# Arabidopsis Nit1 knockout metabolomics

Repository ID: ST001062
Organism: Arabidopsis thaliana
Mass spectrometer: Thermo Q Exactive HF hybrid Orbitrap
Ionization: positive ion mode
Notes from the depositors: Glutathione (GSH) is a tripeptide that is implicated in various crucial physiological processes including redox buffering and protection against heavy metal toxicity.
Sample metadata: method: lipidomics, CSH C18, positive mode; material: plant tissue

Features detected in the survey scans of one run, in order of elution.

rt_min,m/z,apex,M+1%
3.95,153.368,7.6e5,-
3.95,159.030,8.3e5,-
3.95,954.075,6.2e5,-
3.96,413.802,1.5e6,47
3.96,711.480,9.3e5,-
3.97,826.596,4.0e6,39
3.97,822.566,2.8e6,39
3.97,411.786,1.3e6,77
3.97,568.427,7.9e5,-
3.97,752.532,4.2e6,46
3.97,208.631,1.5e6,-
3.97,591.498,1.3e6,-
3.97,792.526,1.0e6,-
3.97,808.550,9.9e5,-
3.97,208.638,9.6e5,-
3.97,208.882,7.5e5,-
3.97,774.566,5.7e5,-
3.97,467.353,5.2e5,-
3.97,208.888,5.1e5,-
3.98,445.368,1.0e6,-
3.98,830.592,8.7e5,53
3.98,852.611,5.9e5,-
3.99,725.475,7.7e5,-
3.99,415.225,1.3e6,-
3.99,507.272,5.3e5,-
4.00,190.125,4.3e6,13
4.00,765.472,3.7e6,48
4.00,142.865,3.1e6,-
4.00,190.130,2.8e6,-
4.00,142.869,2.1e6,-
4.00,190.375,1.8e6,-
4.00,787.524,1.6e6,-
4.00,433.332,1.4e6,40
4.00,311.259,1.4e6,-
4.00,143.116,1.4e6,-
4.00,190.381,1.2e6,-
4.00,185.868,1.0e6,-
4.00,465.262,8.5e5,-
4.00,143.120,8.4e5,-
4.00,185.873,7.5e5,-
4.00,489.262,6.6e5,-
4.00,447.251,6.0e5,-
4.01,809.552,5.1e5,-
4.01,424.794,4.2e6,57
4.01,341.305,1.6e6,21
4.01,537.415,1.3e6,-
4.01,212.632,7.7e5,-
4.01,143.373,5.9e5,-
4.02,714.516,8.7e5,44
4.02,143.369,7.4e5,-
4.03,366.373,3.6e6,27
4.03,764.018,2.0e6,67
4.03,184.120,1.1e6,-
4.03,429.373,1.1e6,41
4.03,184.125,7.4e5,-
4.03,184.371,5.3e5,-
4.03,392.778,4.9e6,45
4.03,861.560,3.6e6,35
4.03,942.615,3.4e6,47
4.03,876.561,3.4e6,56
4.03,772.549,3.3e6,50
4.03,750.507,1.7e6,60
4.03,859.535,1.2e6,-
4.03,907.521,7.1e5,52
4.03,538.419,5.8e5,-
4.05,131.162,1.1e6,-
4.05,599.504,2.7e6,43
4.05,855.500,1.7e6,39
4.05,947.572,1.2e6,62
4.05,802.596,7.9e5,49
4.05,824.542,6.8e5,60
4.05,350.255,6.4e5,-
4.05,854.628,6.2e5,64
4.06,205.086,4.9e6,14
4.06,959.572,3.0e6,52
4.06,599.468,2.2e6,45
4.06,163.133,1.8e6,-
4.06,300.145,1.1e6,-
4.06,338.342,7.7e5,25
4.06,437.411,7.2e5,-
4.06,359.316,6.0e5,-
4.06,182.128,6.0e5,-
4.06,233.112,5.9e5,-
4.06,540.235,5.9e5,-
4.06,563.468,5.8e5,-
4.06,881.517,5.3e5,-
4.07,820.550,3.5e6,53
4.07,160.076,2.7e6,10
4.07,410.778,1.1e6,55
4.07,806.578,6.7e5,-
4.07,242.121,5.4e5,-
4.07,258.098,5.3e5,-
4.07,622.445,8.2e5,32
4.08,214.080,1.0e6,-
4.08,200.074,7.4e5,-
4.09,939.550,5.1e6,75
4.09,780.481,1.8e6,38
4.09,757.487,8.2e5,-
4.09,816.576,6.1e5,32
4.10,561.452,2.9e6,45
4.10,768.564,2.1e6,40
4.10,236.168,1.7e6,11
4.10,722.534,1.5e6,43
4.10,695.465,1.4e6,-
4.10,597.488,1.2e6,43
4.10,752.532,1.1e6,53
4.10,427.394,8.6e5,26
4.10,561.488,7.8e5,40
4.10,366.264,7.6e5,-
4.10,774.505,7.2e5,48
4.10,726.508,7.0e5,41
4.10,800.580,6.8e5,49
4.10,832.571,6.5e5,44
4.10,311.258,5.8e5,-
4.10,478.390,5.5e5,31
4.10,838.546,5.4e5,57
4.10,748.548,5.4e5,45
4.10,209.081,5.1e5,-
4.11,761.463,5.7e5,61
4.12,403.771,3.6e6,49
4.12,806.533,3.3e6,51
4.12,324.217,2.5e6,19
4.12,717.448,1.9e6,52
4.12,301.141,1.8e6,15
4.12,156.113,7.5e5,-
4.12,551.425,5.4e5,47
4.13,776.521,4.9e6,41
4.13,792.556,2.6e6,-
4.13,795.503,2.3e6,43
4.13,750.505,2.1e6,39
4.13,724.492,1.8e6,36
4.13,714.498,1.5e6,19
4.13,187.062,7.9e5,-
4.13,436.342,7.7e5,-
4.13,772.549,7.7e5,-
4.13,696.469,7.5e5,-
4.13,413.266,6.6e5,-
4.13,533.457,5.9e5,-
4.13,182.128,5.5e5,-
4.13,973.587,5.3e5,78
4.13,141.001,4.2e6,7
4.13,214.078,1.4e6,-
4.13,232.120,1.2e6,-
4.13,217.089,9.6e5,-
4.13,236.074,8.6e5,-
4.14,214.101,1.1e6,-
4.14,216.095,9.0e5,-
4.14,159.030,8.1e5,-
4.14,160.023,6.0e5,-
4.15,776.232,2.3e6,68
4.15,731.532,1.3e6,-
4.15,521.457,6.0e5,39
4.15,968.632,5.4e5,63
4.16,159.011,6.7e5,-
4.16,767.486,5.3e6,50
4.16,904.600,5.1e6,58
4.16,909.555,2.3e6,49
4.16,589.482,2.1e6,52
4.16,188.631,1.7e6,-
4.16,698.477,1.5e6,55
4.16,812.580,1.3e6,49
4.16,188.637,1.1e6,-
4.16,188.882,8.5e5,-
4.16,190.629,6.3e5,-
4.16,563.467,5.4e5,-
4.16,188.887,5.1e5,-
4.16,716.525,5.1e5,-
4.17,686.476,1.9e6,50
4.17,670.470,8.8e5,-
4.18,435.360,5.6e5,-
4.19,309.243,5.2e6,20
4.19,793.559,2.9e6,-
4.19,810.538,2.3e6,45
4.19,447.347,7.6e5,-
4.19,219.048,6.9e5,-
4.19,772.545,6.2e5,-
4.19,545.473,6.0e5,-
4.20,787.477,1.1e6,46
4.20,788.545,1.1e6,-
4.20,599.505,8.0e5,59
4.20,340.358,6.4e5,-
4.20,710.476,5.2e5,-
4.20,191.639,3.7e6,13
4.20,749.520,3.0e6,44
4.20,191.884,2.8e6,-
4.20,808.558,2.6e6,43
4.20,307.227,1.9e6,-
4.20,191.890,1.7e6,-
4.20,731.511,1.2e6,-
4.20,146.864,8.1e5,-
4.20,836.627,7.1e5,84
4.20,338.278,6.7e5,-
4.20,146.868,5.1e5,-
4.23,547.472,1.6e6,48
4.23,736.514,1.8e6,-
4.23,808.942,1.5e6,-
4.24,257.211,4.0e6,14
4.24,184.073,3.2e6,-
4.24,439.378,2.7e6,28
4.25,714.501,1.1e6,-
4.25,457.389,1.0e6,-
4.25,774.591,2.8e6,-
4.26,961.589,4.2e6,70
4.26,686.477,3.4e6,54
4.26,239.153,2.0e6,-
4.26,239.161,1.2e6,-
4.26,239.404,1.0e6,-
4.27,739.511,2.2e6,-
4.27,587.505,9.3e5,-
4.27,337.274,2.4e6,-
4.28,451.358,4.3e6,41
4.28,304.212,1.9e6,-
4.29,497.311,1.3e6,-
4.29,353.269,1.1e6,-
4.29,955.621,9.7e5,-
4.29,153.622,9.6e5,-
4.30,757.524,3.4e6,59
4.30,153.368,3.0e6,-
4.30,819.573,2.8e6,-
4.30,333.243,2.5e6,-
4.30,630.509,2.4e6,30
4.30,153.372,2.2e6,-
4.30,839.559,2.1e6,-
4.30,862.642,1.8e6,67
4.30,792.160,1.8e6,-
4.30,261.221,1.3e6,-
4.30,822.600,1.2e6,-
4.30,153.619,1.1e6,-
4.31,143.620,5.9e5,-
4.32,190.629,1.8e6,-
4.32,143.369,1.6e6,-
4.32,417.316,1.5e6,-
4.32,190.634,1.2e6,-
4.32,143.373,1.0e6,-
4.33,425.802,5.4e6,54
4.33,216.095,9.9e5,-
4.33,190.880,7.5e5,-
4.33,821.597,4.0e6,-
4.33,918.615,2.9e6,42
4.33,767.485,2.2e6,45
4.33,190.885,5.3e5,-
4.34,790.562,1.8e6,50
4.35,556.458,2.0e6,39
4.35,143.873,7.7e5,-
4.35,800.544,7.1e5,-
4.35,747.607,5.3e5,-
4.35,857.517,1.0e6,49
4.35,447.347,8.6e5,-
4.35,569.436,7.1e5,-
4.35,213.136,6.4e5,-
4.35,582.525,6.2e5,-
4.37,184.624,3.4e6,12
4.37,184.629,2.3e6,-
4.37,752.522,2.2e6,38
4.37,597.488,2.1e6,45
4.37,774.565,1.8e6,47
4.37,184.874,1.5e6,-
4.37,184.879,1.0e6,-
4.37,862.573,7.2e5,66
4.37,641.514,2.5e6,39
4.37,445.368,8.6e5,-
4.38,816.517,5.5e6,54
4.39,760.488,2.3e6,51
4.39,944.631,2.0e6,65
4.39,427.379,5.6e5,-
4.39,341.306,1.4e6,22
4.39,702.508,1.1e6,43
4.39,549.488,9.3e5,51
4.39,925.533,9.1e5,65
4.39,214.101,8.6e5,-
4.39,702.551,8.5e5,37
4.39,554.515,5.3e5,-
4.40,822.565,4.0e6,51
4.40,930.616,2.1e6,64
4.40,949.588,1.7e6,57
4.40,759.503,1.4e6,-
4.40,438.504,1.3e6,36
4.40,411.786,9.7e5,57
4.40,854.629,6.8e5,62
4.40,601.484,6.8e5,-
4.40,769.490,6.5e5,-
4.40,961.587,5.7e5,-
4.40,790.537,5.7e5,-
4.41,935.571,2.8e6,52
4.41,131.163,1.3e6,-
4.41,771.502,1.2e6,46
4.41,601.520,8.8e5,39
4.41,159.011,6.2e5,-
4.41,785.518,3.2e6,53
4.41,366.264,9.1e5,30
4.41,878.576,7.2e5,63
4.42,689.496,2.8e6,-
4.42,911.572,2.1e6,46
4.42,905.580,1.8e6,46
4.42,782.497,1.4e6,34
4.42,693.448,9.6e5,35
4.42,671.466,6.7e5,-
4.42,728.525,5.5e5,44
4.44,324.217,1.9e6,24
4.44,301.141,1.2e6,21
4.44,808.550,5.5e6,48
4.44,404.778,4.9e6,51
4.44,700.493,4.2e6,47
4.44,719.463,1.1e6,42
4.44,300.145,1.0e6,-
4.44,599.504,9.5e5,-
4.44,690.498,6.9e5,-
4.45,214.102,1.3e6,-
4.46,205.086,5.1e6,-
4.46,762.554,2.7e6,46
4.46,150.027,1.7e6,-
4.46,744.554,1.7e6,22
4.46,563.468,1.5e6,38
4.46,770.580,1.1e6,49
4.46,156.113,7.9e5,-
4.46,697.481,7.8e5,45
4.46,187.062,7.8e5,-
4.46,350.255,6.4e5,13
4.46,923.601,5.8e5,73
4.46,767.508,5.8e5,37
4.47,214.078,1.3e6,-
4.47,561.488,1.1e6,30
4.47,750.530,1.1e6,41
4.47,219.048,6.0e5,-
4.47,214.080,1.5e6,-
4.48,531.409,2.0e6,36
4.48,242.121,6.1e5,-
4.48,258.098,5.2e5,-
4.49,395.331,1.1e6,29
4.49,228.105,5.3e5,-
4.50,872.602,3.3e6,42
4.50,236.168,1.7e6,12
4.50,630.511,1.3e6,43
4.50,607.434,9.8e5,44
4.50,206.090,8.1e5,-
4.50,726.508,2.3e6,45
4.50,424.794,2.0e6,57
4.50,906.617,1.7e6,75
4.50,970.647,1.5e6,52
4.50,585.452,1.1e6,29
4.50,543.493,9.1e5,50
4.50,816.651,8.4e5,61
4.50,881.523,8.3e5,60
4.50,191.133,5.5e5,-
4.51,397.347,3.6e6,35
4.51,786.505,3.1e6,48
4.51,281.165,6.3e5,-
4.51,626.536,5.8e5,-
4.52,406.794,6.2e5,-
4.52,444.420,2.0e6,34
4.52,409.383,7.4e5,35
4.53,232.120,1.2e6,-
4.53,612.535,9.7e5,-
4.53,806.577,8.0e5,54
4.53,200.074,6.8e5,-
4.53,214.074,5.8e5,-
4.53,694.600,5.3e5,51
4.54,601.519,5.6e6,36
4.54,280.163,5.0e6,-
4.54,878.577,4.5e6,55
4.54,796.596,3.6e6,51
4.54,861.550,2.2e6,43
4.54,812.581,1.9e6,-
4.54,429.373,1.7e6,-
4.54,734.580,1.2e6,-
4.54,806.533,1.1e6,45
4.54,445.368,1.1e6,-
4.54,747.606,1.0e6,-
4.54,774.563,9.0e5,-
4.54,701.495,8.3e5,-
4.54,616.494,6.9e5,-
4.54,417.337,6.7e5,-
4.54,909.501,6.5e5,77
4.54,883.530,6.4e5,-
4.54,800.653,5.2e5,-
4.54,233.112,5.2e5,-
4.54,563.468,3.8e6,34
4.54,718.539,1.2e6,49
4.54,925.530,7.8e5,-
4.54,307.227,5.6e5,-
4.54,751.535,5.3e5,-
4.55,403.770,1.3e6,-
4.55,385.347,6.6e5,-
4.56,810.572,2.8e6,40
4.56,571.472,2.3e6,-
4.56,337.274,2.3e6,-
4.56,309.243,1.7e6,-
4.56,192.137,1.4e6,-
4.56,311.258,1.0e6,-
4.56,192.142,8.5e5,-
4.57,756.935,2.3e6,-
4.58,184.074,4.2e6,-
4.58,125.000,1.7e6,-
4.59,757.453,2.3e6,-
4.59,233.404,1.7e6,-
4.60,786.581,5.5e6,-
4.60,573.488,3.4e6,49
4.60,233.153,2.9e6,-
4.60,233.161,1.6e6,-
4.62,786.529,3.5e6,46
